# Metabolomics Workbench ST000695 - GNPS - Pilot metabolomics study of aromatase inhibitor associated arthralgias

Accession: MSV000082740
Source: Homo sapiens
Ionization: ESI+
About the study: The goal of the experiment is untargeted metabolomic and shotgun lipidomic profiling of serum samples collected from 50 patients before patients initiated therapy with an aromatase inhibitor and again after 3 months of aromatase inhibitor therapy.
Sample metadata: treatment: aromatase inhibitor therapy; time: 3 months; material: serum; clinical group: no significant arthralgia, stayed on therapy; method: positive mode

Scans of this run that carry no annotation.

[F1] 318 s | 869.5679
ProductMz: 184.0724 675.5434
Relative intensity: 18 100

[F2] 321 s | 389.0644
ProductMz: 116.9684 195.0363 371.0562 389.0661
Relative intensity: 28 100 19 7

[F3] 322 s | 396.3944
ProductMz: 59.0626 71.0888 101.0575 113.1315 149.0228 195.0390 379.2196 379.3177 396.3995
Relative intensity: 68 12 12 5 100 7 72 21 36

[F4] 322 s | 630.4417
ProductMz: 104.1063 223.0636 571.3538 571.3822 589.1880 630.4431
Relative intensity: 3 4 6 36 18 100

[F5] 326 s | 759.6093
ProductMz: 184.0735 701.5593
Relative intensity: 25 100

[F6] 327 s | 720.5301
ProductMz: 184.0725 500.4796 518.4921 621.3436 680.4342 690.9964 720.5330
Relative intensity: 4 6 4 53 3 5 100

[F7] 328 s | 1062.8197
ProductMz: 184.0746 540.4770 664.4575 664.4825 697.5239 701.5598 723.5442 724.5226 725.5322 1004.6121 1004.6525 1062.8186
Relative intensity: 11 4 5 12 6 95 100 6 4 8 4 100

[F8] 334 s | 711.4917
ProductMz: 59.0629 528.4753 652.4680
Relative intensity: 7 71 100

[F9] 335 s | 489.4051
ProductMz: 59.0626 116.9638 195.0324 195.0429 196.0444 237.0826 294.9934 295.1309 295.1587 307.2420 328.2525 429.2266 431.3543 431.3784 471.3658 489.4000
Relative intensity: 13 1 6 5 1 16 2 3 2 2 13 2 3 1 1 100

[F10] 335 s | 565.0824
ProductMz: 195.0363 329.0074 371.0539 565.0816
Relative intensity: 23 10 100 11

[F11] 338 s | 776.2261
ProductMz: 184.0737 185.0748 223.0606 267.0013 281.0480 297.0800 299.0687 341.0178 355.0699 371.0992 371.1271 429.0774 429.0920 445.1188 445.1471 503.1004 503.1166 519.1465 593.4579 717.4547 725.1481 741.2008 749.5579 776.2279
Relative intensity: 88 16 7 5 13 4 4 9 39 35 4 9 10 17 6 8 4 13 16 8 7 8 8 100

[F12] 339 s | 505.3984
ProductMz: 59.0623 59.0812 195.0380 487.4471
Relative intensity: 100 13 9 7

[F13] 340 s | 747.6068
ProductMz: 184.0746 689.5598 747.5995
Relative intensity: 36 100 99

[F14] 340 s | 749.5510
ProductMz: 566.4888 690.4787 691.5469 691.5638 749.5522
Relative intensity: 16 23 1 3 100

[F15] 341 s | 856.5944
ProductMz: 59.0625 73.0777 184.0752 526.3336 577.5119 577.5416 578.5095 578.5335 579.5315 671.4571 711.4814 711.5342 796.5168 798.5639 825.5242 839.5309 839.5643 839.5976
Relative intensity: 10 9 25 4 22 7 32 12 93 5 5 5 8 100 22 12 18 5

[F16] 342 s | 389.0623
ProductMz: 116.9689 195.0369 371.0572
Relative intensity: 25 100 18

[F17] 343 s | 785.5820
ProductMz: 184.0766 185.0757 219.1750 220.1775 725.5394 727.5746 729.4678 785.5918
Relative intensity: 19 3 51 19 3 33 5 100

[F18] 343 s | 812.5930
ProductMz: 184.0736 219.1754 754.5362 812.5909
Relative intensity: 13 4 100 26

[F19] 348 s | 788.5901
ProductMz: 184.0734 730.5353 788.5911
Relative intensity: 14 100 42

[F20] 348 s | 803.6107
ProductMz: 219.1743 220.1775 221.1804 786.5281
Relative intensity: 100 78 17 29

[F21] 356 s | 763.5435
ProductMz: 184.0737 185.0771 704.5740 705.5791 763.5499
Relative intensity: 23 6 19 100 17

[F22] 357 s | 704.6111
ProductMz: 125.0002 184.0732 185.0763 686.5650
Relative intensity: 5 100 40 10

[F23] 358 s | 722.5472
ProductMz: 86.1016 184.0742 185.0744 264.2731 280.2622 280.2710 346.0161 462.7896 462.8095 500.8787 502.4892 502.5064 520.5138 638.4218 656.4412 663.4652 664.5295 682.4274 693.0133 703.5681 703.5940 722.5474
Relative intensity: 1 4 2 2 1 1 2 1 1 1 3 2 10 1 1 1 2 2 10 2 1 100

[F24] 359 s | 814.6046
ProductMz: 184.0738 756.5516 814.6036
Relative intensity: 12 100 21

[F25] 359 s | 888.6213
ProductMz: 184.0740 830.5684 888.6244
Relative intensity: 11 100 17

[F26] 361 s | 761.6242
ProductMz: 184.0735 703.5724 761.6196
Relative intensity: 23 100 17

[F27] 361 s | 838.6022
ProductMz: 184.0734 780.5519 838.6018
Relative intensity: 11 100 17

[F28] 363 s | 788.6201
ProductMz: 184.0737 599.5016 647.5023 730.5376
Relative intensity: 100 6 71 37

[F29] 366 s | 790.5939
ProductMz: 184.0734 369.3510 404.3883 607.4625 649.5284 731.4609 782.5641
Relative intensity: 35 100 40 4 6 8 10

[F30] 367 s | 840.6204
ProductMz: 184.0734 782.5673 840.6086
Relative intensity: 14 100 28

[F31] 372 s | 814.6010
ProductMz: 184.0737 756.5509
Relative intensity: 18 100

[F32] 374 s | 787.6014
ProductMz: 184.0736 185.0757 727.5648 728.4625 729.5872 767.5254 787.5957
Relative intensity: 19 2 4 3 34 1 100

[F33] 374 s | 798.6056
ProductMz: 184.0734 185.0773 740.5560 756.5451 770.5253 770.5645 771.5672 771.6009 772.5468 772.5842 773.5723 790.5252 796.0237 798.5956
Relative intensity: 16 2 14 3 1 2 5 1 2 4 2 1 1 100

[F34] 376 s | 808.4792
ProductMz: 184.0732 185.0764 186.0780 805.9741
Relative intensity: 100 33 11 6

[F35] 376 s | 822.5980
ProductMz: 184.0728 764.5533 822.5966
Relative intensity: 15 11 100

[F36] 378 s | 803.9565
ProductMz: 184.0737 185.0766 782.5678 783.5701 784.5707
Relative intensity: 59 4 99 100 14

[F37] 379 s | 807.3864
ProductMz: 184.0732 185.0763 804.9758
Relative intensity: 100 21 5

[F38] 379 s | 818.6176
ProductMz: 184.0734 185.0789 186.0757 759.5635 759.5854 760.5734 782.5699 784.5603 807.5589
Relative intensity: 61 11 4 5 12 100 8 6 12

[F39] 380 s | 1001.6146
ProductMz: 184.0728 806.5693 807.5708 1001.6017
Relative intensity: 6 15 100 26

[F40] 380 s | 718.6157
ProductMz: 184.0732 185.0765 700.5800
Relative intensity: 100 21 4
